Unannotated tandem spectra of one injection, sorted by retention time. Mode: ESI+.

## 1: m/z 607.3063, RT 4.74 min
peak_mz,INTENSITY
110.0676,5.30
122.0582,5.22
123.0395,4.59
124.0743,12.04
180.1013,100.00
181.1046,5.70
182.0820,5.30
271.1162,5.38
287.1316,4.51
301.1541,22.49
302.1492,8.15
303.1698,31.98
343.1501,5.38
357.1837,4.51
361.1805,6.81
427.2209,5.30
483.2152,4.67
484.2399,4.75
485.2549,5.86

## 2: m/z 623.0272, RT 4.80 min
peak_mz,INTENSITY
186.9634,3.83
289.9421,7.19
291.9389,3.75
331.9533,11.47
351.9594,5.35
373.9626,3.24
393.9730,15.31
413.9809,10.32
415.9732,13.68
455.9849,12.57
457.9817,7.70
475.9930,17.65
477.9902,36.84
478.9931,3.95
540.0067,100.00
541.0067,10.04
558.0178,33.87
623.0330,80.98

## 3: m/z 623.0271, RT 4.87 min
peak_mz,INTENSITY
269.9383,3.83
289.9412,3.80
331.9524,7.05
351.9589,4.51
393.9699,18.77
413.9763,11.20
415.9735,10.29
455.9875,11.81
457.9838,5.80
475.9924,15.26
477.9891,28.95
540.0059,91.32
541.0085,8.81
558.0152,25.88
623.0311,100.00

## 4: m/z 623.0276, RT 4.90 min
peak_mz,INTENSITY
331.9510,4.17
351.9582,3.74
393.9706,10.28
413.9753,4.18
415.9708,6.01
455.9878,12.29
457.9824,3.30
475.9903,14.30
477.9868,22.44
478.9856,3.67
540.0057,66.40
541.0078,9.77
558.0162,18.18
623.0309,100.00

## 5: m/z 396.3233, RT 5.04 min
peak_mz,INTENSITY
97.0790,1.99
98.0957,9.85
277.1449,2.47
396.3256,100.00

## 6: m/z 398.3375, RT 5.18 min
peak_mz,INTENSITY
98.0953,6.74
99.0974,1.55
147.1134,1.83
249.0767,1.53
396.3196,2.44
398.3418,100.00

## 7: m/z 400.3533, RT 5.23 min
peak_mz,INTENSITY
398.3392,67.04
400.3557,100.00

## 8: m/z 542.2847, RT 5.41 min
peak_mz,INTENSITY
85.0273,3.29
103.0366,11.56
162.1117,100.00
163.1150,13.54
337.1974,3.09
381.1845,9.38
483.2205,11.41
484.2196,4.74

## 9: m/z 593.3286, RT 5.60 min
peak_mz,INTENSITY
124.0753,9.33
180.1009,100.00
181.1046,8.06
182.1062,2.01
303.1698,56.30
304.1733,10.03
343.1658,13.05
344.1690,9.64
345.1770,2.05
468.2483,10.09
469.2545,5.61

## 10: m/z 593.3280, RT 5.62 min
peak_mz,INTENSITY
124.0748,7.25
164.0698,2.27
180.1010,100.00
181.1047,11.47
303.1696,52.64
304.1718,14.69
343.1639,11.66
344.1725,8.76
345.1754,2.48
468.2460,8.94
469.2503,3.70

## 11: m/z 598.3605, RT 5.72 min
peak_mz,INTENSITY
124.0749,2.55
180.1012,100.00
181.1036,18.84
182.1062,2.59
303.1686,30.74
304.1723,11.33
305.1811,5.43
345.1796,2.48
470.2606,5.52
471.2644,2.78

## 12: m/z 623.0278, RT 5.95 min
peak_mz,INTENSITY
269.9365,6.31
289.9414,5.46
291.9431,5.64
331.9557,10.25
351.9591,5.02
373.9658,5.02
393.9698,15.16
413.9756,9.22
414.9731,4.67
415.9709,14.68
455.3528,4.29
455.9895,8.08
457.9847,6.38
475.9920,19.26
477.9897,32.14
478.9914,5.90
540.0057,100.00
541.0066,12.19
558.0172,24.94
623.0305,96.56

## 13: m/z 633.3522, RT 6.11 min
peak_mz,INTENSITY
79.0552,6.71
85.0289,45.61
97.0636,7.00
109.1011,4.28
117.0717,5.45
118.0320,4.20
119.0841,10.31
130.0860,13.71
131.0832,5.23
133.0979,4.50
141.0689,4.64
144.1012,13.78
145.1003,5.82
149.1424,4.28
164.0391,7.52
173.1280,6.63
177.0727,4.86
237.1157,7.07
274.1082,5.67
387.1931,4.50
437.1909,11.20
456.3157,10.31
504.3159,5.67
633.3580,100.00

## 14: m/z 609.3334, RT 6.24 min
peak_mz,INTENSITY
107.0841,4.03
123.0421,5.81
149.1336,4.66
175.1485,5.52
189.1606,3.89
195.1012,5.72
195.1394,4.13
207.1324,5.28
211.1479,3.46
221.1513,6.43
249.1072,3.94
249.1826,3.51
275.2043,6.15
321.2580,3.46
340.2718,4.51
357.2769,100.00
358.2826,21.18
359.2852,6.34
381.1935,4.28
395.2300,4.95
403.2782,4.32
413.2367,11.48
431.2470,60.25
432.2587,8.98
449.2577,46.68
450.2646,7.78
467.2636,5.14
609.3376,22.96

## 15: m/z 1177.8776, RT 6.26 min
peak_mz,INTENSITY
339.2665,3.79
357.2782,100.00
358.2817,26.39
359.2887,4.01
375.2890,49.49
376.2931,14.20
377.2971,2.86
393.2994,6.82
394.3030,2.01
767.5835,8.63
768.5888,6.90
785.5952,97.17
786.5955,48.12
787.6003,15.62
788.6019,3.09

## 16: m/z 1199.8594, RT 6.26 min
peak_mz,INTENSITY
415.2814,83.40
416.2843,19.40
417.2855,2.84
433.2954,5.23
807.5754,100.00
808.5779,50.05
809.5839,13.95
810.5934,2.05

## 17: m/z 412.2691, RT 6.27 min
peak_mz,INTENSITY
81.0698,2.82
95.0863,2.85
121.1041,2.69
123.0392,3.60
135.1158,3.13
147.1149,6.08
161.1336,3.13
175.1491,5.33
195.1367,6.36
209.0755,3.20
215.1759,6.70
221.1506,2.98
229.1931,3.95
243.2143,3.73
247.1705,5.36
249.1824,4.57
261.1841,8.36
262.1887,2.66
275.2017,5.39
277.2107,2.57
321.2578,5.64
339.2658,2.69
340.2716,2.73
357.2780,100.00
358.2810,28.93
359.2891,6.58
395.2274,7.45
397.2976,3.73

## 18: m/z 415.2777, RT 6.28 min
peak_mz,INTENSITY
95.0856,10.62
105.0688,7.40
107.0847,7.64
121.0991,4.77
123.0788,5.37
124.1186,4.06
127.1188,3.88
133.0989,4.83
145.0993,4.30
149.0956,4.30
159.1151,7.10
171.1166,5.43
199.1456,3.70
209.0790,5.31
213.1593,4.12
217.1958,3.52
229.1933,6.15
254.2074,4.12
261.1843,5.01
321.2578,4.47
357.2788,15.33
358.2813,4.77
395.2221,9.67
413.2387,11.82
415.2800,100.00

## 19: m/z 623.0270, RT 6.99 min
peak_mz,INTENSITY
232.9895,4.17
289.9437,5.88
290.9253,3.86
291.9369,3.64
331.9575,8.33
351.9595,7.15
353.9531,6.37
371.9631,3.92
391.9716,5.93
393.9725,10.34
413.9768,11.64
415.9740,10.93
455.9884,20.50
457.9876,6.43
475.9924,20.94
477.9914,34.32
540.0044,99.92
541.0040,10.82
558.0177,29.72
623.0311,100.00

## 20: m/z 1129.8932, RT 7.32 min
peak_mz,INTENSITY
245.2298,2.87
341.2827,10.41
342.2874,4.63
359.2938,100.00
360.2974,21.13
699.5708,3.36
718.5872,2.31
735.5871,2.08
753.6010,7.60

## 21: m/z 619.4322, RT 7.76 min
peak_mz,INTENSITY
269.9384,2.79
274.9326,2.90
289.9425,5.91
290.9254,3.85
291.9382,2.87
329.9576,3.55
331.9530,8.88
351.9581,6.88
353.9519,3.88
371.9672,3.02
373.9627,2.81
391.9764,2.94
393.9712,19.75
395.9659,4.20
411.9819,3.59
413.9777,14.33
415.9715,11.46
455.9883,16.48
457.9837,6.41
475.9939,18.92
477.9906,36.74
478.9950,2.74
540.0065,100.00
541.0117,8.15
558.0170,29.00
559.0190,3.07
602.0219,2.73
619.4399,41.11

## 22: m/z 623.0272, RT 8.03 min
peak_mz,INTENSITY
123.0408,4.31
270.0037,4.03
287.9466,5.53
289.9386,5.25
290.9252,5.53
331.9528,7.11
333.9513,4.41
351.9578,8.09
353.9553,4.06
393.9686,15.19
411.9815,4.38
413.9756,11.80
415.9712,15.24
455.9924,14.95
475.9931,23.43
477.0025,4.87
477.9901,41.58
478.9872,4.73
540.0057,95.00
541.0042,7.67
558.0136,35.62
623.0308,100.00

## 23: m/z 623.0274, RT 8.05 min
peak_mz,INTENSITY
289.9419,6.51
290.9268,5.41
331.9544,10.72
351.9612,8.99
353.9521,4.06
373.9629,4.12
393.9653,12.83
395.9632,4.25
411.9878,3.84
413.9763,7.90
415.9669,5.85
455.9878,21.41
457.9849,5.79
475.9883,16.82
477.9896,32.33
478.9904,6.35
540.0061,74.51
541.0046,5.13
558.0178,27.23
623.0301,100.00

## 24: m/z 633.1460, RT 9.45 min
peak_mz,INTENSITY
123.1147,2.74
137.0554,2.82
158.9631,4.00
195.1008,3.71
209.0788,2.57
211.0931,3.50
223.0939,2.70
225.0472,2.70
226.9517,5.01
233.1138,2.40
271.1125,2.99
294.8722,2.49
295.1534,4.84
573.4485,2.91
631.4871,5.81
633.1514,100.00

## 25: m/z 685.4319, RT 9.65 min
peak_mz,INTENSITY
83.0602,5.02
90.9772,4.75
123.0405,8.67
137.0549,4.40
184.8835,5.44
216.9201,4.40
226.9505,15.28
235.1284,5.78
313.1581,4.61
316.2515,4.13
339.1474,5.02
385.2450,4.06
397.1860,4.27
683.6158,4.75
685.4353,100.00

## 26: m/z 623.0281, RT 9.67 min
peak_mz,INTENSITY
123.0407,7.01
125.9911,4.55
197.0789,4.48
216.9219,4.48
226.9497,9.91
243.8539,4.70
323.1497,5.35
331.0101,4.63
331.9548,7.81
346.7959,6.36
349.2062,7.08
351.9619,13.02
393.9706,9.18
395.9642,4.99
413.9731,22.41
417.0476,4.99
455.9838,16.26
457.9926,4.92
475.9924,23.56
477.9872,35.07
483.2233,4.92
494.0060,5.28
540.0076,89.50
541.0198,8.31
558.0160,22.27
619.4366,7.59
621.3824,4.92
623.0312,100.00

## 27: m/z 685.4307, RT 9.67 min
peak_mz,INTENSITY
123.0409,17.26
137.0560,5.94
173.0155,5.94
177.0868,6.84
181.0819,6.48
191.0695,5.31
209.0785,6.38
216.9185,8.72
223.0914,6.93
226.9493,20.06
237.1092,6.29
239.0893,7.28
251.1232,5.49
253.1066,5.94
309.1628,6.93
311.1433,5.94
352.8851,5.84
367.1662,7.46
369.1954,5.22
381.1886,6.57
411.0275,5.22
437.2093,6.57
439.2365,5.66
499.2648,6.65
621.2687,6.29
685.4340,100.00

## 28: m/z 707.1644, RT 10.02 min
peak_mz,INTENSITY
90.9777,4.46
123.0414,6.63
163.0724,3.26
175.0341,3.37
178.0931,3.26
200.9529,14.62
205.0797,4.00
226.9508,11.94
237.1063,6.63
252.8778,3.54
295.1559,4.74
323.1822,4.28
324.3628,3.60
335.1833,3.49
393.1776,3.94
397.1659,3.66
437.1906,3.77
506.2667,4.06
551.3267,3.60
705.3503,3.26
705.5227,4.97
707.1685,100.00

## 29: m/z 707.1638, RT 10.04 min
peak_mz,INTENSITY
109.0660,3.15
123.0408,12.01
158.9606,4.98
179.0670,4.07
181.0803,3.51
184.8903,4.07
194.0838,3.51
200.9511,13.12
216.9233,5.65
221.0740,3.10
226.9491,10.73
237.1076,4.83
251.1222,3.87
252.8767,5.14
253.1055,4.88
290.1267,2.95
298.9671,4.98
310.8330,5.29
333.2001,3.05
345.1535,2.95
367.1726,4.78
369.1418,4.22
419.1883,3.41
421.2123,4.63
457.3241,3.41
575.2463,3.56
705.4590,3.51
707.1715,100.00

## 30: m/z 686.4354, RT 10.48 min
peak_mz,INTENSITY
90.9765,21.69
132.9854,23.80
137.0554,37.82
158.9635,30.95
179.0652,32.54
181.0830,23.02
193.0871,19.57
209.0785,35.98
216.9198,45.77
226.9508,83.08
235.1302,24.61
237.1050,38.10
251.1140,16.93
253.1067,17.99
255.1163,26.72
309.1709,20.10
321.1390,19.57
325.1265,16.66
325.1580,16.66
333.2012,17.72
342.8633,17.72
343.1649,20.36
365.2140,19.57
399.2014,23.80
407.2441,17.20
585.4979,16.93
683.5621,25.39
686.4399,100.00

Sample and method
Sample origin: Homo sapiens
Mass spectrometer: maXis
Study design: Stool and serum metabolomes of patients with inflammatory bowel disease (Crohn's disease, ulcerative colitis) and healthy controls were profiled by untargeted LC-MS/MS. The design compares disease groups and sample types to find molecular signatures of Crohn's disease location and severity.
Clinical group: inflammatory bowel disease
Material: feces
Title: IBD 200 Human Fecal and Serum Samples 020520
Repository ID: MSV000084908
